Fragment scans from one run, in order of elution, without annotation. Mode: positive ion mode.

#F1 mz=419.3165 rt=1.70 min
high (>50%): 275.148. mid (10-50%): 402.133, 401.226, 378.798, 375.191, 374.307, 358.931, 293.279, 149.081, 85.085. low (<10%): 396.952, 361.250, 343.345, 321.041.

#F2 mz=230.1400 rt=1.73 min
high (>50%): 213.229. mid (10-50%): 212.220, 194.984, 159.036. low (<10%): 202.204, 196.178, 189.133, 188.067, 185.116, 173.998, 155.077, 150.053, 115.154, 100.946.

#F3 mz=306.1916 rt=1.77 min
high (>50%): 271.188, 246.047, 188.184, 175.218. mid (10-50%): 289.150, 263.107, 262.197, 248.238, 232.200, 230.155, 221.090, 219.131, 164.136, 154.138.

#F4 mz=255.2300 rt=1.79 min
high (>50%): 237.196. mid (10-50%): 219.236, 195.243. low (<10%): 214.030, 199.256, 196.144, 191.230, 181.167, 177.102, 171.151, 141.184, 137.116, 123.135, 99.139.

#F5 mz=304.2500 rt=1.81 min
high (>50%): 287.273, 259.086. mid (10-50%): 280.944, 272.096, 269.186, 263.066, 261.049, 260.052, 244.943, 244.093, 241.283, 201.172, 192.197, 139.093.

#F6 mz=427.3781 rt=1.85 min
high (>50%): 269.188. mid (10-50%): 409.222, 315.278, 287.266, 185.040, 128.992. low (<10%): 410.050, 383.146, 367.177, 313.330, 251.236, 203.111, 141.133, 111.026.

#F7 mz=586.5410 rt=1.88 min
high (>50%): 568.791, 523.472. mid (10-50%): 578.040, 570.206, 569.537, 568.092, 555.358, 551.305, 542.884, 527.447, 526.818, 499.295, 463.284, 454.863.

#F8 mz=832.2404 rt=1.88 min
high (>50%): 355.070. mid (10-50%): 415.037, 359.028, 341.018, 299.062, 285.010, 281.051, 239.094, 225.043, 221.084, 149.045. low (<10%): 453.857, 406.406, 400.983.

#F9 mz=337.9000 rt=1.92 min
high (>50%): 321.260. mid (10-50%): 296.212. low (<10%): 319.355, 296.976, 293.241, 268.277, 223.285, 170.157, 149.189, 97.121.

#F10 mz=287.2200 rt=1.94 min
high (>50%): 270.285, 177.024. mid (10-50%): 257.200, 228.068, 227.095. low (<10%): 271.191, 259.285, 242.148, 241.220, 229.135, 226.004, 224.175, 223.053, 185.133.

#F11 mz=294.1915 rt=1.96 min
high (>50%): 276.292. mid (10-50%): 277.326, 252.926, 251.031, 249.135, 238.030, 235.147. low (<10%): 266.304, 264.065, 248.154, 234.165, 226.036, 212.195, 157.094.

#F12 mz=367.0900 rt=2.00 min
high (>50%): 309.089. mid (10-50%): 350.306, 349.294, 340.121. low (<10%): 348.681, 321.661, 308.123, 307.144, 305.237, 255.150, 177.191, 159.114, 148.167, 117.157.

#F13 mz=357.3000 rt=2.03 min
high (>50%): 340.012, 245.140. mid (10-50%): 339.182, 321.332, 316.888, 315.987, 313.203, 312.356, 297.123, 295.241, 265.291, 227.227, 133.035, 115.011.

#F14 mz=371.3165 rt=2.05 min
high (>50%): 259.163. mid (10-50%): 355.128, 354.174, 353.242, 241.151, 147.024, 129.016. low (<10%): 330.260, 327.310, 313.043, 265.220, 228.280, 177.145, 133.124.

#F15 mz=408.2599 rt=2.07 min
high (>50%): 363.276. mid (10-50%): 391.222, 390.231, 345.229, 97.128. low (<10%): 373.266, 351.410, 349.252, 327.187, 311.118, 278.348, 115.123, 109.049, 99.090.

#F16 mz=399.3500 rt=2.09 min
high (>50%): 255.289. mid (10-50%): 382.270, 381.314, 358.938, 299.301, 273.268, 128.961. low (<10%): 363.397, 355.286, 354.206, 337.181, 256.211, 198.975, 111.143.

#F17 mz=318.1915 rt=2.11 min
high (>50%): 301.247, 300.153, 273.151. mid (10-50%): 284.345, 283.164, 276.898, 275.102, 271.254, 255.225, 217.043, 203.000, 190.888, 157.159, 123.128.

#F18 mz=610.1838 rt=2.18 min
high (>50%): 355.069. mid (10-50%): 400.984, 299.061, 285.009, 281.051, 239.094, 221.084, 149.045. low (<10%): 489.053, 418.995, 415.036, 344.977, 266.999, 167.055.

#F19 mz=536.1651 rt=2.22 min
high (>50%): 299.062, 281.051, 149.045. mid (10-50%): 415.036, 359.028, 344.976, 221.084, 167.055. low (<10%): 341.018, 326.966, 239.094, 225.042, 223.063, 147.066.

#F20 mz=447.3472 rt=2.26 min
high (>50%): 289.131, 141.114. mid (10-50%): 431.135, 430.227, 429.264, 307.212, 149.077, 85.112. low (<10%): 437.826, 431.755, 388.048, 385.167, 367.281, 171.160.

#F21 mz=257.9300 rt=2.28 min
high (>50%): 257.932. mid (10-50%): 234.898. low (<10%): 241.105, 236.252, 234.883, 233.898, 216.907, 216.888, 215.887, 180.136, 178.038, 171.140, 110.905.

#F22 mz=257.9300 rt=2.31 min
high (>50%): 241.135, 216.944. mid (10-50%): 240.199, 239.242, 223.283, 222.231, 198.016, 141.179. low (<10%): 231.013, 226.116, 217.961, 211.197, 146.130, 129.144.

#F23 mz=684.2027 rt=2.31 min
high (>50%): 359.028, 355.070, 341.018. mid (10-50%): 429.088, 400.985, 299.062, 285.010, 281.051, 239.095, 225.043, 221.084, 149.045. low (<10%): 418.994, 223.063.

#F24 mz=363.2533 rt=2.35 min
high (>50%): 247.149. mid (10-50%): 345.983, 345.038, 265.209, 149.097, 99.090. low (<10%): 318.179, 305.056, 300.188, 282.186, 261.255, 245.227.

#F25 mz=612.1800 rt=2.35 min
high (>50%): 357.067, 355.070. mid (10-50%): 402.982, 356.071, 301.059, 299.062, 287.007, 286.010, 285.010, 283.048, 239.095, 221.084, 149.045. low (<10%): 417.033.

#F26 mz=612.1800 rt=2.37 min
high (>50%): 357.114, 355.145. mid (10-50%): 356.106. low (<10%): 595.281, 594.524, 579.236, 373.168, 371.212, 283.123, 282.186, 281.118, 223.155, 222.142, 221.165.

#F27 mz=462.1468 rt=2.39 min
high (>50%): 445.204. mid (10-50%): 444.545, 399.214. low (<10%): 443.749, 427.319, 417.319, 408.372, 403.209, 381.335, 359.180, 341.265, 339.308, 197.165.

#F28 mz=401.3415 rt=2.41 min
high (>50%): 383.386. mid (10-50%): 384.470, 365.446. low (<10%): 385.324, 357.234, 356.430, 339.295, 338.210, 313.387, 257.290, 231.290, 217.191, 201.219, 161.130.

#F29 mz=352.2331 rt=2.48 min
high (>50%): 335.346, 334.248, 289.269. mid (10-50%): 272.253, 131.116. low (<10%): 316.297, 307.298, 305.900, 288.083, 283.186, 282.194, 268.757, 101.084, 95.058.

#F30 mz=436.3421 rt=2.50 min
high (>50%): 427.754, 391.355. mid (10-50%): 430.381, 428.446, 419.410, 418.370, 373.273, 308.142. low (<10%): 424.831, 393.256, 355.285, 325.073, 323.050, 289.289.

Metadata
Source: Mus musculus; MERS coronavirus
MS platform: LTQ Orbitrap Velos
Preparation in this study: MPLEx chloroform/methanol extraction of lung homogenate; lipid (organic) phase analysed by LC-MS/MS on an LTQ Orbitrap Velos, positive mode, HSS T3 column.
This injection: dose: 5x10^6 pfu; strain: C57BL/6J-hDPP4; time: day 4; treatment: icMERS-CoV MA1 infection, 5x10^6 pfu; method: lipidomics LC-MS/MS positive mode, LTQ Orbitrap Velos, HSS T3; material: lung
Dataset: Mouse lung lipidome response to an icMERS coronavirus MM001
